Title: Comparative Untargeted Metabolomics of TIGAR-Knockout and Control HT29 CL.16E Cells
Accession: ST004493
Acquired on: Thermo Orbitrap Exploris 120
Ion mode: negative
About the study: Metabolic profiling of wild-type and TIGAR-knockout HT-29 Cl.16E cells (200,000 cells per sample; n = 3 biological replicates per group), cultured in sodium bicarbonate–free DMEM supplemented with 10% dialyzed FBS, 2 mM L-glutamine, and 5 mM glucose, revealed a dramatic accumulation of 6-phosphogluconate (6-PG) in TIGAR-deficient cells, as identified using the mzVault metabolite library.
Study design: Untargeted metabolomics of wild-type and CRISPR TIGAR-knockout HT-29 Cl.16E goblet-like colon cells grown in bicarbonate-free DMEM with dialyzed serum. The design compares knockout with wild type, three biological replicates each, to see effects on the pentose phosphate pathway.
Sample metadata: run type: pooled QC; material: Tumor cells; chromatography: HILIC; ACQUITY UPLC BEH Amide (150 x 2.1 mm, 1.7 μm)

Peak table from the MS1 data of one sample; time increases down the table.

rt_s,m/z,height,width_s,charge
473,966.673,7.2e5,8,-
473,474.847,6.9e5,9,-
473,76.198,6.8e5,11,-
473,923.360,6.4e5,2,-
473,1006.658,5.8e5,3,-
473,661.449,5.3e5,10,-
473,87.972,4.9e5,9,-
473,949.679,4.7e5,2,-
473,547.327,4.2e5,4,-
473,1014.669,2.3e6,9,-
473,314.900,2.2e6,10,-
473,739.259,2.2e6,9,2
473,832.711,2.0e6,15,1
473,751.254,1.9e6,12,-
473,804.237,1.7e6,3,-
473,824.233,1.5e6,3,-
473,204.971,1.4e6,16,-
473,830.050,1.3e6,7,-
473,654.788,1.3e6,11,-
473,845.223,1.2e6,11,-
473,909.034,1.1e6,2,-
473,817.397,9.6e5,5,-
473,351.889,7.0e5,14,-
473,72.533,4.1e5,14,-
473,845.391,4.1e5,3,-
474,571.820,3.1e6,9,-
474,424.879,2.4e6,2,-
474,318.915,2.2e6,2,-
474,718.269,2.2e6,8,-
474,358.907,2.0e6,3,-
474,771.251,2.0e6,11,-
474,823.741,1.8e6,10,-
474,611.813,1.8e6,10,-
474,464.871,1.7e6,2,-
474,343.896,1.6e6,15,-
474,645.290,1.5e6,9,-
474,252.943,1.4e6,3,-
474,717.777,1.4e6,2,-
474,677.784,1.2e6,5,-
474,783.748,1.1e6,6,-
474,910.200,1.1e6,5,-
474,720.771,1.0e6,11,-
474,737.417,9.9e5,6,-
474,754.416,9.8e5,3,3
474,683.773,9.3e5,9,-
474,759.243,9.2e5,3,-
474,93.021,8.5e5,10,-
474,995.676,7.9e5,8,-
474,726.256,6.9e5,4,-
474,521.822,6.6e5,2,-
474,773.250,6.5e5,8,-
474,936.693,6.5e5,3,-
474,963.184,6.4e5,4,-
474,779.239,5.8e5,4,-
474,680.783,5.8e5,14,-
474,906.193,5.7e5,3,2
474,808.394,5.2e5,3,3
474,803.742,4.9e5,2,-
474,467.872,4.8e5,2,-
474,886.701,4.6e5,5,-
474,681.752,4.3e5,2,-
474,418.840,4.1e5,5,-
474,383.888,4.1e5,8,-
474,991.658,1.2e6,16,-
474,865.370,1.2e6,2,-
474,938.675,1.2e6,5,-
474,427.878,8.1e5,10,-
474,674.267,8.0e5,17,-
474,481.830,7.0e5,4,-
474,971.336,6.8e5,15,-
474,593.808,6.2e5,5,-
474,889.713,6.2e5,2,-
474,522.863,5.8e5,13,-
474,134.047,4.5e5,42,-
474,120.032,1.6e6,10,-
474,81.991,8.7e5,12,-
474,271.938,5.9e5,5,-
474,302.920,5.6e5,4,-
474,109.986,4.5e5,13,-
475,701.749,4.4e5,2,-
475,555.806,3.9e5,2,-
475,328.889,3.9e5,3,-
475,239.060,4.8e5,43,-
475,648.767,4.6e5,3,-
476,120.031,1.0e6,1,-
477,78.959,1.1e6,3,-
477,116.929,7.8e5,3,-
479,78.959,1.2e6,1,-
479,120.032,9.6e5,1,-
479,93.021,4.7e5,1,-
480,78.959,1.1e6,2,-
480,78.967,4.4e5,6,-
480,120.017,4.3e5,10,1
480,120.032,8.4e5,1,1
480,93.021,4.6e5,1,-
481,77.970,6.3e5,11,-
482,116.929,1.3e6,11,-
482,78.959,1.2e6,3,-
484,96.978,9.4e5,18,-
484,194.906,3.5e6,14,-
484,272.883,8.8e5,12,-
484,292.892,8.3e5,15,-
484,78.967,4.4e5,3,-
484,398.123,4.2e5,13,1
484,234.922,4.0e5,15,-
484,236.953,3.9e5,14,-
485,221.031,2.3e6,15,1
485,256.961,1.2e6,14,-
486,195.906,5.3e5,14,-
486,120.032,8.2e5,2,-
486,93.021,5.0e5,1,-
486,96.970,1.6e6,22,-
487,95.980,1.4e6,1,-
487,78.959,1.2e6,3,-
487,233.924,5.8e5,15,-
488,78.959,1.2e6,11,-
489,154.062,1.2e6,22,-
490,93.021,4.8e5,1,-
490,78.967,4.1e5,6,-
491,173.104,4.2e5,20,-
491,95.980,1.5e6,2,-
492,120.032,8.7e5,3,1
492,93.021,4.6e5,3,-
493,89.024,5.3e5,24,-
494,191.020,1.5e6,3,1
494,111.009,4.7e5,3,-
494,78.967,4.2e5,6,-
496,95.980,1.7e6,2,-
496,120.032,8.5e5,3,-
496,93.021,5.0e5,3,-
496,186.077,3.9e5,39,-
498,116.929,1.5e6,3,-
499,89.024,5.6e5,21,-
500,116.929,2.1e6,2,-
501,95.980,2.4e6,2,-
501,223.028,1.0e6,52,-
502,120.032,1.1e6,2,-
502,77.970,1.0e6,6,-
502,120.017,6.8e5,19,-
502,93.021,6.1e5,3,-
502,78.959,1.1e6,2,-
503,91.022,5.2e5,51,-
503,77.970,1.1e6,1,-
503,174.962,4.0e5,19,-
504,156.944,2.0e6,8,-
504,120.017,8.3e5,2,-
505,120.032,1.1e6,4,-
505,234.914,9.5e5,6,-
505,203.087,7.7e5,21,-
505,174.947,7.6e5,7,-
505,93.021,6.0e5,2,-
505,335.938,5.7e5,11,-
506,112.052,1.0e6,8,-
506,274.880,6.6e5,9,-
506,258.958,3.9e5,12,-
506,508.813,6.3e5,7,1
506,311.902,5.4e5,11,-
506,117.929,5.3e5,11,-
506,244.961,5.2e5,10,-
506,412.824,5.2e5,7,-
506,299.009,4.3e5,13,-
506,137.028,4.1e5,14,-
506,96.978,2.9e6,6,-
506,310.902,2.5e6,10,-
506,233.924,2.5e6,14,1
506,293.891,1.9e6,11,-
506,135.945,1.9e6,9,-
506,77.970,1.6e6,5,-
506,234.922,1.6e6,13,-
506,294.888,1.3e6,10,-
506,78.967,1.1e6,19,-
506,350.860,8.9e5,11,1
506,197.993,8.6e5,20,-
506,137.941,8.1e5,8,-
506,257.960,6.0e5,15,-
506,358.974,4.7e5,8,1
506,210.932,4.1e5,6,-
506,304.928,4.0e5,10,-
507,155.947,3.1e6,20,1
507,173.957,2.9e6,17,-
507,166.984,1.7e6,35,-
507,286.912,1.0e6,10,-
507,430.835,9.2e5,7,1
507,250.982,8.3e5,11,-
507,316.928,8.2e5,9,1
507,236.953,8.0e5,11,-
507,208.935,7.5e5,7,-
507,136.937,4.3e5,10,-
507,252.979,4.1e5,8,-
507,202.079,3.1e6,22,1
507,178.984,2.8e6,22,-
507,334.939,2.6e6,10,-
507,195.906,2.6e6,10,1
507,221.031,2.2e6,23,-
507,120.017,1.0e6,14,-
507,192.911,9.6e5,10,-
507,394.905,8.2e5,8,1
507,273.883,7.5e5,10,-
507,184.938,5.0e5,8,-
507,288.909,4.9e5,6,-
